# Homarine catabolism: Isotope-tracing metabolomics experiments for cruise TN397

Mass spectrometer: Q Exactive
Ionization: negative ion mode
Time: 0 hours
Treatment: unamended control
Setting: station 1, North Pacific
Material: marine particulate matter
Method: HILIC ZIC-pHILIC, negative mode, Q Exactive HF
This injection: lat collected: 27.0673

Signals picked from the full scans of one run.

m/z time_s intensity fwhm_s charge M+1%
196.0624 1389 5.4e4 78 - -
61.0018 1390 2.3e5 7 - -
195.0519 1390 4.7e4 9 - -
255.0999 1390 4.3e4 18 - -
152.0457 1391 2.8e5 30 - -
94.0035 1391 2.0e5 14 - -
88.0029 1391 1.7e5 105 - -
117.0197 1391 1.5e5 11 - -
80.0242 1391 7.4e4 13 - -
232.0839 1391 6.1e4 11 - -
207.9528 1391 5.1e4 71 - -
116.0243 1392 2.8e5 57 - -
104.0243 1392 1.5e5 67 - -
201.0777 1392 1.1e5 14 - -
188.0572 1392 1.1e5 33 - -
119.0352 1392 9.1e4 6 - -
68.0242 1392 8.8e4 49 - -
219.0883 1392 6.9e4 11 - -
228.0887 1392 6.8e4 24 - -
118.0036 1392 6.7e4 64 - -
164.0570 1392 6.2e4 43 - -
192.0774 1392 5.7e4 27 - -
98.0429 1392 5.5e4 9 - -
176.0823 1392 5.5e4 51 - -
189.0413 1392 5.5e4 44 - -
220.0836 1392 5.2e4 12 - -
246.0999 1392 5.0e4 12 - -
244.0838 1392 4.9e4 14 - -
176.0652 1392 4.2e4 7 - -
125.0710 1393 6.6e4 39 - -
76.9901 1394 3.7e5 17 - -
158.0715 1394 4.8e4 10 - -
147.0303 1395 1.2e5 21 - -
207.0883 1395 7.1e4 34 - -
203.0570 1395 7.0e4 24 - -
185.0462 1395 4.3e4 5 - -
176.0571 1396 7.6e4 21 - -
153.0661 1396 6.1e4 52 - -
168.0771 1396 6.1e4 135 - -
139.0616 1396 4.8e4 24 - -
204.0885 1396 4.8e4 24 - -
110.0429 1397 1.7e5 66 - -
83.9930 1397 7.5e4 93 - -
137.0459 1398 1.5e5 31 - -
208.9496 1398 6.3e4 32 - -
148.9610 1399 4.5e5 369 - -
61.0359 1399 1.0e5 13 - -
132.9833 1401 4.8e5 203 - -
76.9901 1402 3.6e5 7 - -
61.0007 1404 5.0e5 95 - -
116.9274 1404 1.7e5 31 - -
115.0057 1404 6.2e4 94 - -
191.9751 1404 5.8e4 71 - -
169.0512 1404 4.2e4 10 - -
163.0506 1405 5.6e4 48 - -
172.0067 1405 4.8e4 9 - -
87.0269 1405 4.6e4 11 - -
66.0166 1406 6.3e4 25 - -
161.0825 1406 6.0e4 6 - -
114.0550 1406 4.0e4 16 - -
96.0273 1407 5.0e4 30 - -
99.0270 1408 6.1e4 18 - -
156.0558 1408 5.4e4 22 - -
195.0518 1408 4.8e4 17 - -
122.0713 1408 4.1e4 6 - -
126.0298 1409 1.5e5 38 - -
98.0429 1410 5.2e4 8 - -
76.9901 1411 3.4e5 14 - -
138.0380 1411 4.1e4 9 - -
108.0444 1412 7.9e4 53 - -
206.0679 1412 5.0e4 14 - -
133.0397 1413 2.3e5 32 - -
115.0138 1413 1.4e5 21 - -
61.0271 1413 9.3e4 27 - -
217.0727 1413 8.0e4 18 - -
147.0555 1413 7.7e4 23 - -
80.0242 1413 6.2e4 23 - -
219.0884 1413 5.5e4 12 - -
66.0166 1413 5.0e4 10 - -
126.0380 1413 4.9e4 26 - -
140.0344 1413 4.7e4 35 - -
192.0774 1413 4.6e4 30 - -
223.0832 1413 4.1e4 10 - -
137.0458 1414 1.5e5 25 - -
121.0033 1414 6.4e4 37 - -
214.0788 1414 5.2e4 15 - -
63.9613 1414 4.0e4 9 - -
232.0838 1415 6.1e4 24 - -
165.0298 1415 5.1e4 13 - -
181.0725 1416 6.7e4 60 - -
185.0462 1416 5.7e4 25 - -
211.9120 1416 5.3e4 11 - -
169.0611 1416 5.0e4 11 - -
227.0575 1416 4.9e4 17 - -
176.0823 1416 4.1e4 14 - -
244.0838 1416 4.0e4 12 - -
96.0317 1417 5.0e4 19 - -
188.9537 1417 4.9e4 22 - -
106.0161 1417 4.5e4 17 - -
218.0680 1418 6.0e4 46 - -
139.0616 1418 4.6e4 8 - -
93.0195 1419 6.7e4 9 - -
124.0506 1421 5.1e5 95 - -
61.9960 1421 4.5e5 7 - -
189.0412 1421 5.5e4 20 - -
61.0271 1422 8.5e4 19 - -
221.0677 1422 5.3e4 30 - -
76.9901 1425 3.5e5 11 - -
213.0737 1425 8.1e4 18 - -
61.0037 1425 7.5e4 13 - -
272.9244 1425 4.1e4 27 - -
61.0088 1427 1.5e5 6 - -
96.9589 1429 2.8e5 6 - -
84.0443 1429 4.0e4 5 - -
121.0285 1430 2.6e5 308 - -
158.0158 1430 4.2e4 4 - -
61.0165 1436 3.8e5 7 - -
68.0242 1436 5.7e4 27 - -
61.9960 1437 5.0e5 73 - -
118.0036 1437 6.5e4 12 - -
126.0662 1437 5.3e4 21 - -
174.0302 1437 4.9e4 5 - -
161.0825 1437 4.7e4 17 - -
191.0933 1437 4.5e4 16 - -
171.0403 1437 4.2e4 16 - -
173.0825 1438 6.5e4 12 - -
186.0778 1438 7.6e4 18 - -
232.0840 1438 4.7e4 11 - -
121.0285 1439 3.1e5 17 - -
124.0141 1439 8.3e4 8 - -
163.0506 1439 4.4e4 13 - -
162.0778 1439 4.2e4 10 - -
227.0576 1439 4.0e4 11 - -
76.9902 1440 3.6e5 33 - -
214.0799 1440 8.3e4 21 - -
218.0680 1440 4.4e4 16 - -
157.0609 1440 4.1e4 5 - -
61.0018 1441 1.8e5 3 - -
61.0270 1441 8.8e4 27 - -
61.0368 1441 6.5e4 10 - -
164.0821 1441 5.2e4 37 - -
221.0678 1442 4.8e4 26 - -
106.0159 1442 4.6e4 14 - -
72.9919 1443 3.4e5 35 - -
100.0393 1443 1.8e5 85 - -
61.0430 1443 4.6e4 14 - -
87.0268 1444 4.1e4 6 - -
61.0174 1445 2.3e5 7 - -
190.9181 1445 4.8e4 19 - -
61.0031 1447 7.9e4 18 - -
213.0736 1447 7.1e4 7 - -
61.9981 1449 9.0e4 29 - -
124.0030 1449 5.6e4 22 - -
61.0166 1450 5.0e5 8 - -
138.9135 1450 5.1e4 54 - -
111.0440 1451 4.4e4 7 - -
115.0028 1452 4.4e4 21 - -
61.0368 1453 7.5e4 20 - -
188.9538 1453 4.9e4 31 - -
117.0546 1453 4.1e4 32 - -
61.2216 1455 4.4e4 7 - -
84.0206 1455 4.1e4 10 - -
112.0141 1456 1.1e5 41 - -
83.0320 1456 6.2e4 59 - -
166.0251 1456 5.0e4 29 - -
119.0240 1457 4.4e5 76 1 6
105.0447 1457 4.4e5 7 - -
165.0408 1457 1.1e5 9 - -
124.0392 1457 8.1e4 47 - -
115.0057 1457 5.9e4 7 - -
165.0298 1457 5.3e4 15 - -
142.0401 1457 4.6e4 8 - -
98.0429 1457 4.6e4 22 - -
162.0777 1457 4.3e4 12 - -
127.0390 1458 4.6e4 22 - -
93.0195 1459 5.0e4 22 - -
119.0352 1459 5.0e4 20 - -
61.0041 1460 1.0e5 25 - -
61.0271 1460 6.3e4 15 - -
189.0413 1461 6.1e4 36 - -
208.9496 1462 4.9e4 63 - -
116.0788 1462 4.2e4 22 - -
110.0237 1463 2.6e5 73 - -
61.0086 1463 1.4e5 15 - -
80.0130 1463 5.5e4 35 - -
138.0380 1463 4.8e4 20 - -
106.0158 1463 4.7e4 26 - -
126.0662 1464 4.5e4 6 - -
147.0556 1464 4.3e4 7 - -
165.0299 1464 4.2e4 11 - -
105.0447 1464 4.6e5 36 - -
127.0503 1464 3.2e5 75 - -
98.0348 1464 2.7e5 75 - -
112.0393 1464 2.2e5 94 - -
112.0029 1464 2.0e5 27 - -
115.0138 1464 2.0e5 33 - -
126.0186 1464 1.4e5 28 - -
207.0521 1464 5.5e4 8 - -
207.0883 1464 5.5e4 48 - -
132.0292 1464 5.3e4 20 - -
